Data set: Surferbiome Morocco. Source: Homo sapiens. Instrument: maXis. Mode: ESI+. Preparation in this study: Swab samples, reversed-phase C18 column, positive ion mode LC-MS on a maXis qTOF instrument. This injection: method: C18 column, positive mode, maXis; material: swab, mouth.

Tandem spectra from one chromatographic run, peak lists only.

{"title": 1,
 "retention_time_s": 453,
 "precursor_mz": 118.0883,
 "moz": [118.0888, 85.9373, 87.5908],
 "rel_int": [100, 17, 17]}

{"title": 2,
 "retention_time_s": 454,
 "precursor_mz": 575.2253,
 "moz": [337.1070, 365.1380, 261.1128, 338.1126, 366.1428, 139.1139, 311.2177, 451.3728, 262.1128, 191.1084, 115.0772, 365.1825, 492.0759, 263.2364, 177.1311, 348.9568, 313.2758, 413.2425],
 "rel_int": [100, 76, 57, 19, 17, 14, 10, 10, 9, 9, 9, 8, 8, 8, 8, 8, 8, 8]}

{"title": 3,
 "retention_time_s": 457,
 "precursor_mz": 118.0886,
 "moz": [118.0881, 117.9826, 117.1012, 118.0668],
 "rel_int": [100, 13, 9, 8]}

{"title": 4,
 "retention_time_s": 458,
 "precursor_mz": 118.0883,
 "moz": [118.0873, 118.0626, 118.0410, 117.0690, 116.9722, 117.9611],
 "rel_int": [100, 25, 21, 18, 14, 14]}

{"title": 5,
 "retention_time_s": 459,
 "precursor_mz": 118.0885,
 "moz": [118.0893, 97.0165, 96.5159, 92.2196],
 "rel_int": [100, 30, 20, 13]}

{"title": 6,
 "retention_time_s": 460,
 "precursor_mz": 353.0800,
 "moz": [351.2854, 331.3050, 111.0635, 330.7137, 295.2885, 145.1641, 191.1747, 313.2906, 131.0894, 351.2015, 136.0852, 283.1070, 312.2289, 151.0984, 125.0821, 331.2128, 351.0883, 335.1459],
 "rel_int": [100, 76, 69, 60, 59, 57, 57, 55, 54, 54, 51, 50, 50, 49, 47, 47, 44, 44]}

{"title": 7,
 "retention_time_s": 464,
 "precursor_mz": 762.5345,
 "moz": [149.0603, 762.5319, 337.1023, 737.4791, 759.5085, 445.2401, 300.2419, 365.1421, 438.8046, 266.0237, 380.2403, 215.1490, 745.5023, 193.0865, 756.2032, 175.1392, 572.4478, 285.1504],
 "rel_int": [100, 98, 79, 72, 58, 53, 50, 45, 44, 42, 42, 40, 40, 38, 37, 36, 36, 36]}

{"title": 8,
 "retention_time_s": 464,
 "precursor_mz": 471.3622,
 "moz": [471.3660, 261.1120, 327.2814, 233.0794, 469.3469, 453.3323, 328.2911, 127.0791, 109.1008, 195.0360, 230.0847, 89.0591, 163.8141, 149.0558, 261.1538, 378.3395, 242.2819, 242.8267],
 "rel_int": [100, 27, 24, 24, 23, 22, 21, 18, 18, 17, 15, 15, 15, 15, 15, 15, 14, 14]}

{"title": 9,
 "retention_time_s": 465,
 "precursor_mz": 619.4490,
 "moz": [117.0918, 166.1314, 115.0807, 233.1770, 175.1346, 336.1760, 204.1545, 337.1051, 262.2001, 619.4486, 337.1795, 443.3593, 617.3079, 224.1730, 108.0881, 157.1248, 274.1876, 195.1554],
 "rel_int": [100, 63, 60, 59, 58, 53, 48, 46, 44, 44, 34, 34, 30, 28, 27, 26, 26, 26]}

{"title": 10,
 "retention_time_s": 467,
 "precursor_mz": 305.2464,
 "moz": [145.1041, 305.2440, 95.0858, 182.1210, 80.9553, 207.1302, 99.0831, 252.2307, 224.9817, 113.0583, 289.2743, 133.1124, 114.0645, 208.9824, 260.0887, 203.1783],
 "rel_int": [100, 96, 95, 84, 77, 72, 66, 65, 64, 62, 61, 57, 49, 45, 35, 15]}

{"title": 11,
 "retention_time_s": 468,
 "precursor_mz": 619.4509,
 "moz": [337.1093, 233.1767, 137.1074, 619.4435, 305.1414, 175.1335, 320.2444, 117.0912, 599.4578, 365.3577, 616.4327, 204.1543, 254.1405, 205.1610, 141.1636, 299.1927, 166.1271, 291.2215],
 "rel_int": [100, 64, 57, 46, 45, 42, 41, 40, 39, 32, 32, 31, 31, 30, 29, 28, 27, 27]}

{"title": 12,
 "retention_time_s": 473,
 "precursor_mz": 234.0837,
 "moz": [234.0832, 95.0878, 157.1017, 207.0101, 81.0680, 179.1077, 199.1356, 215.8922, 132.0413, 188.9057],
 "rel_int": [100, 97, 57, 52, 45, 45, 44, 31, 21, 6]}

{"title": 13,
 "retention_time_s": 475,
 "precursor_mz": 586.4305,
 "moz": [586.4297, 149.0617, 150.0634, 387.1947, 584.4456, 191.1826, 288.2503, 121.0422, 435.4009, 95.0857, 337.1177, 275.1726, 373.2492, 569.4053, 95.0993, 153.0150, 191.1057, 231.2138],
 "rel_int": [100, 100, 36, 21, 21, 16, 16, 15, 15, 14, 13, 13, 13, 13, 12, 12, 12, 12]}

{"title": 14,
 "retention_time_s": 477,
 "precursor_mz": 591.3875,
 "moz": [591.3859, 310.3100, 149.0593, 327.3297, 338.1116, 589.3687, 579.8967, 585.4242, 101.0977, 261.1140, 157.0918, 588.4359, 149.0358, 304.0811, 337.1100, 183.1473, 275.1235, 384.2866],
 "rel_int": [100, 18, 13, 13, 12, 12, 11, 9, 9, 9, 9, 8, 8, 8, 8, 8, 8, 8]}

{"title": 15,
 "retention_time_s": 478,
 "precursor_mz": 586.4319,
 "moz": [149.0623, 586.4326, 337.1074, 261.1127, 105.0361, 150.0618, 257.1704, 150.0862, 157.1368, 269.1460, 240.1122, 257.0334, 201.1324, 272.1841, 246.9146, 275.0908, 95.0898, 149.0903],
 "rel_int": [100, 89, 38, 31, 20, 17, 15, 13, 13, 13, 13, 13, 13, 13, 12, 12, 12, 12]}

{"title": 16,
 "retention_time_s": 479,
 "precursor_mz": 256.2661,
 "moz": [256.2656, 163.0804, 240.1348, 102.0875, 105.0369, 235.2579, 89.0593, 125.0999, 133.0943, 191.1473, 213.2369, 129.1023, 171.1405, 233.9457, 243.1155, 233.9122, 117.9547, 219.2084],
 "rel_int": [100, 44, 31, 20, 18, 18, 18, 18, 18, 18, 17, 17, 17, 17, 15, 14, 14, 14]}

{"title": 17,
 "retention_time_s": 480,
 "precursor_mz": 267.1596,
 "moz": [267.1603, 103.0518, 125.1133, 258.0733, 188.0789, 95.0859, 249.1485, 141.1307, 219.1289, 190.9989, 212.1411, 201.1296, 149.0627, 264.8196, 252.3131],
 "rel_int": [100, 25, 25, 24, 23, 23, 23, 20, 20, 16, 16, 14, 5, 5, 2]}

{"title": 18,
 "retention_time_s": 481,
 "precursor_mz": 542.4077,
 "moz": [149.0627, 542.4078, 150.0706, 337.1056, 540.4514, 229.1034, 173.0833, 233.0800, 197.1576, 447.3203, 509.3839, 189.1682, 523.5731, 343.2809, 267.1765, 225.1142, 343.1852, 522.3730],
 "rel_int": [100, 22, 18, 17, 17, 15, 14, 14, 14, 13, 13, 12, 12, 12, 12, 11, 11, 11]}

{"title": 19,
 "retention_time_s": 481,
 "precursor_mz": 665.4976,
 "moz": [353.0804, 117.0922, 175.1355, 233.1774, 337.1058, 665.5055, 291.2220, 425.3069, 101.0951, 215.1517, 207.1419, 351.2934, 166.1302, 302.2195, 137.1123, 349.2658, 663.4888, 214.1319],
 "rel_int": [100, 99, 91, 52, 49, 48, 44, 43, 39, 39, 36, 36, 35, 35, 34, 34, 34, 33]}

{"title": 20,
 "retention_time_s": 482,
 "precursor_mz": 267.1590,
 "moz": [267.1579, 249.1527, 99.0811, 233.0008, 173.0962, 250.1483, 245.1184, 261.1252, 109.1071, 265.2562, 139.1116, 139.1468, 244.0024, 97.1045, 138.1357, 221.0692, 163.1484, 153.8425],
 "rel_int": [100, 28, 22, 19, 18, 18, 17, 17, 15, 15, 15, 14, 13, 12, 12, 12, 11, 10]}

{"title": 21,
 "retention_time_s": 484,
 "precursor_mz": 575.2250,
 "moz": [337.1058, 365.1361, 261.1134, 366.1410, 338.1079, 262.1109, 397.2845, 429.2776, 573.3992, 286.8581, 572.8884, 244.1667, 249.8242, 99.1166, 319.2168, 527.3491, 233.0852, 415.2207],
 "rel_int": [100, 63, 46, 16, 12, 11, 11, 11, 10, 8, 8, 8, 8, 8, 8, 8, 7, 7]}

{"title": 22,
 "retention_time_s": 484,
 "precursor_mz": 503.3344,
 "moz": [503.3355, 460.3257, 459.3240, 337.1059, 108.0878, 118.0905, 231.2198, 168.1110, 195.1442, 261.1077, 501.2932, 210.1793, 291.2277, 301.1518, 365.1292, 252.2588, 463.3648, 396.6706],
 "rel_int": [100, 12, 10, 9, 9, 9, 9, 8, 8, 8, 8, 8, 7, 7, 7, 7, 6, 6]}

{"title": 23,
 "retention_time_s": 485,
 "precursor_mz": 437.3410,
 "moz": [437.3431, 173.1349, 149.0578, 337.1097, 419.3324, 313.2755, 370.7954, 435.3194, 197.1543, 111.1178, 183.0418, 243.2110, 435.1729, 201.0474, 149.1328, 161.1032, 135.1151, 264.9970],
 "rel_int": [100, 18, 14, 14, 12, 11, 11, 10, 9, 9, 9, 9, 9, 9, 9, 9, 8, 8]}

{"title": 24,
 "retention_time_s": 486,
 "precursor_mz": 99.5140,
 "moz": [99.5130, 97.0092, 93.0653, 90.9526, 90.5134],
 "rel_int": [100, 91, 83, 79, 61]}

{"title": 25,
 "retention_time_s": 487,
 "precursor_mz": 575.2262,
 "moz": [337.1060, 261.1093, 365.1363, 366.1446, 108.0880, 262.1142, 338.1096, 263.1292, 135.1152, 155.8064, 193.0923, 319.2648, 573.3654, 159.1013, 188.9057, 514.7722, 203.1076, 99.0495],
 "rel_int": [100, 45, 37, 24, 19, 14, 10, 10, 8, 8, 8, 8, 8, 7, 7, 7, 7, 7]}

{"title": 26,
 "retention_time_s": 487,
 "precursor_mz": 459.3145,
 "moz": [459.3097, 457.3471, 435.0739, 149.0698, 151.1106, 161.1337, 117.1507, 127.1536, 275.2818, 314.2940, 225.1517, 425.3346, 441.3698, 233.1738, 351.0397, 149.0019, 158.1049, 117.0926],
 "rel_int": [100, 17, 13, 12, 12, 12, 12, 11, 11, 11, 10, 10, 10, 10, 10, 10, 10, 10]}

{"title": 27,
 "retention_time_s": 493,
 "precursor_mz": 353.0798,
 "moz": [331.3083, 353.0819, 131.0904, 351.2169, 279.7124, 305.9003, 198.0516, 331.2526, 117.0948, 351.2484, 207.0674, 147.0864, 229.1995, 330.8258, 323.1909, 141.1117, 209.1377, 184.0658],
 "rel_int": [100, 68, 26, 25, 23, 23, 22, 22, 21, 20, 20, 20, 20, 19, 19, 18, 18, 18]}

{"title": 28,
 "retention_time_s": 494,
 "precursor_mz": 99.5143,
 "moz": [94.9695, 98.0038],
 "rel_int": [100, 100]}

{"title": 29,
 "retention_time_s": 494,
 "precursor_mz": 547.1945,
 "moz": [337.1066, 338.1084, 233.0797, 157.1217, 339.1090, 261.1105, 234.0871, 188.1006, 235.1449, 85.1047, 259.8932, 89.0611, 243.1431, 291.9274, 186.1536, 491.3932, 153.0939, 252.1519],
 "rel_int": [100, 27, 10, 5, 4, 4, 4, 4, 4, 4, 3, 3, 3, 3, 3, 3, 3, 3]}

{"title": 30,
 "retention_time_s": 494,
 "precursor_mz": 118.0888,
 "moz": [118.0889, 101.0657],
 "rel_int": [100, 21]}

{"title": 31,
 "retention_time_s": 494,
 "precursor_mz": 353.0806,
 "moz": [331.3082, 313.2966, 351.2151, 334.3021, 114.0815, 353.0787, 272.2723, 247.2112, 173.0857, 351.3042, 351.1812, 139.1492, 263.1270, 295.2824, 113.0773, 332.3138, 131.0951, 202.9263],
 "rel_int": [100, 94, 76, 74, 52, 47, 47, 44, 44, 41, 40, 37, 37, 37, 36, 36, 34, 34]}

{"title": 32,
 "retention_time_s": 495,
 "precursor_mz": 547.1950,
 "moz": [337.1065, 233.0809, 338.1101, 365.1371, 157.1278, 311.3038, 545.4384, 339.1147, 239.1364, 177.1232, 247.0423, 394.7927, 319.2291, 498.9791, 89.0611, 297.9766, 332.2588, 371.2667],
 "rel_int": [100, 23, 20, 6, 6, 6, 6, 6, 6, 5, 5, 5, 5, 5, 5, 5, 5, 5]}

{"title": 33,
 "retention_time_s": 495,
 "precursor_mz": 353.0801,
 "moz": [331.3052, 353.0790, 351.2153, 332.3039, 99.0645, 131.0928, 205.1352, 107.0818, 134.0889, 127.0975, 149.1304, 295.2775, 85.0643, 351.1753, 166.1351, 295.7504, 307.0031, 303.2739],
 "rel_int": [100, 64, 42, 39, 31, 28, 27, 25, 25, 23, 23, 23, 23, 23, 22, 22, 22, 22]}

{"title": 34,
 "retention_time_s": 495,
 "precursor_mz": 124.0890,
 "moz": [124.0886, 110.9629, 107.0592],
 "rel_int": [100, 17, 10]}

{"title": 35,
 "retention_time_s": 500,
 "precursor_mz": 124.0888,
 "moz": [124.0882, 123.0931, 123.9683, 124.0037],
 "rel_int": [100, 20, 17, 11]}

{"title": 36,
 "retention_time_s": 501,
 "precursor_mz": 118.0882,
 "moz": [118.0893, 100.1346, 91.0569],
 "rel_int": [100, 15, 4]}

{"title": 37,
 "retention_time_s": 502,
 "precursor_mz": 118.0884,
 "moz": [118.0883, 115.0495, 91.0550, 76.9340],
 "rel_int": [100, 11, 11, 10]}

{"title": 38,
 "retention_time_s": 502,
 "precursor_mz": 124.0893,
 "moz": [124.0885, 83.0632, 115.9660],
 "rel_int": [100, 12, 8]}

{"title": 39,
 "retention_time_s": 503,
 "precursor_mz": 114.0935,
 "moz": [114.0937, 101.5138, 99.9715, 110.2333],
 "rel_int": [100, 67, 42, 22]}

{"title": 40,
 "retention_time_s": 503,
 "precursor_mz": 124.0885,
 "moz": [124.0900, 107.0633, 106.0742, 93.9591],
 "rel_int": [100, 12, 11, 6]}

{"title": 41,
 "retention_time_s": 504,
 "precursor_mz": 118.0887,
 "moz": [118.0880, 88.7481],
 "rel_int": [100, 17]}

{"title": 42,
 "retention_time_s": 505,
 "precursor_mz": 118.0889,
 "moz": [118.0880, 118.1231, 117.9632, 117.9806, 117.8835],
 "rel_int": [100, 17, 14, 11, 4]}

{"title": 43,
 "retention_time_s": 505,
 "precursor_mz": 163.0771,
 "moz": [163.0797, 105.0374, 118.9694, 159.9677, 116.9788, 127.0193, 106.0436],
 "rel_int": [100, 64, 50, 35, 25, 24, 24]}

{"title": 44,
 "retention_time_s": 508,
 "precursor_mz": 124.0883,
 "moz": [124.0890, 101.0998],
 "rel_int": [100, 12]}

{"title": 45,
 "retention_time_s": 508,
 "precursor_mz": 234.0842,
 "moz": [234.0859, 212.9961, 215.8924, 186.9819, 115.9641, 180.9348, 193.9415, 190.0249, 91.0551, 207.1276, 166.0482, 212.9584, 188.1416, 231.0813],
 "rel_int": [100, 23, 20, 18, 17, 16, 15, 14, 12, 12, 10, 10, 9, 9]}

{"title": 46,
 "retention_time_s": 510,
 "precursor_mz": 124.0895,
 "moz": [124.0893, 117.9138],
 "rel_int": [100, 13]}

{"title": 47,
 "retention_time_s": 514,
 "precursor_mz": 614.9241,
 "moz": [337.1137, 99.0823, 365.1396, 305.1407, 157.1270, 365.7758, 600.0150, 612.4554, 339.1043, 374.7721, 185.1380, 297.1607, 292.2298, 331.2018, 265.1786, 273.1620, 516.3474, 609.4150],
 "rel_int": [100, 80, 60, 54, 53, 52, 52, 52, 51, 49, 47, 47, 47, 47, 46, 46, 46, 46]}

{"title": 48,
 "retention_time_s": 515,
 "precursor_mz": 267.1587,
 "moz": [267.1574, 121.1012, 176.1060, 99.1206, 166.9866, 265.1458, 178.8308, 180.0984, 228.2340, 209.1143, 249.1492, 168.1471, 227.0374],
 "rel_int": [100, 16, 16, 12, 11, 9, 9, 9, 9, 8, 8, 7, 4]}

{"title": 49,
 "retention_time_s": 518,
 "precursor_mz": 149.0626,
 "moz": [149.0626, 105.0340, 133.0736, 136.9236, 116.9766, 98.9645],
 "rel_int": [100, 37, 15, 14, 12, 6]}

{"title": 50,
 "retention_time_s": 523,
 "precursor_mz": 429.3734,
 "moz": [429.3698, 427.3017, 102.0632, 413.3881, 125.1375, 229.1721, 187.1393, 123.1155, 220.0358, 190.1342, 411.1844, 391.1948, 209.0886, 175.1525, 393.3405, 217.1527, 159.1212, 203.1442],
 "rel_int": [100, 48, 33, 33, 30, 29, 26, 26, 26, 25, 25, 24, 23, 22, 22, 20, 19, 19]}

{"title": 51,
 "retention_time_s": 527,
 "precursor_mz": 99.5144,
 "moz": [89.0031],
 "rel_int": [100]}

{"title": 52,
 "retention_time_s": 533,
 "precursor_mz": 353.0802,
 "moz": [351.2147, 221.2316, 351.1807, 115.0793, 173.1641, 151.1985, 311.1653, 101.1016, 149.0697, 206.9871, 230.1120, 111.0634, 334.3018, 310.3099, 333.2015, 123.0847, 351.1297, 133.0872],
 "rel_int": [100, 29, 27, 23, 23, 22, 22, 21, 21, 20, 20, 20, 18, 18, 18, 17, 16, 16]}

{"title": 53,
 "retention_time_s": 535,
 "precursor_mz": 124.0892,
 "moz": [124.0888, 83.0559, 89.9487],
 "rel_int": [100, 8, 2]}

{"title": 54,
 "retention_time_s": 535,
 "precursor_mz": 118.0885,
 "moz": [118.0878, 115.9703],
 "rel_int": [100, 14]}

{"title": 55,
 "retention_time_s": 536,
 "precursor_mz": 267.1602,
 "moz": [267.1591, 187.0931, 107.0880, 202.1568, 247.8053, 265.2303, 251.2057, 176.0139, 249.1531, 230.9632, 249.1181, 265.1461, 253.8243],
 "rel_int": [100, 16, 15, 13, 11, 11, 10, 9, 9, 9, 7, 7, 4]}

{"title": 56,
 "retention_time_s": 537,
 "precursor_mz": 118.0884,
 "moz": [118.0881, 118.1251, 117.9912, 117.0775],
 "rel_int": [100, 19, 16, 16]}

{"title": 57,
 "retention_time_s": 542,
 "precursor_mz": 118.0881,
 "moz": [118.0885, 101.0616],
 "rel_int": [100, 14]}

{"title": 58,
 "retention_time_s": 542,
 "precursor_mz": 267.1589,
 "moz": [267.1583, 136.1267, 89.9826, 248.1274, 136.1012, 174.1279, 124.0790, 249.1492, 199.9187, 149.1327, 231.1352, 146.0994, 180.0184, 213.1203, 84.9213],
 "rel_int": [100, 11, 10, 10, 10, 10, 8, 7, 7, 7, 6, 4, 4, 2, 1]}

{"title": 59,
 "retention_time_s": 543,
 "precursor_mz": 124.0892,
 "moz": [124.0891, 74.9006, 99.0751],
 "rel_int": [100, 6, 5]}

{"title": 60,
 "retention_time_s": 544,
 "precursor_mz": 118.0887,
 "moz": [118.0885, 100.1166, 105.9043],
 "rel_int": [100, 26, 13]}
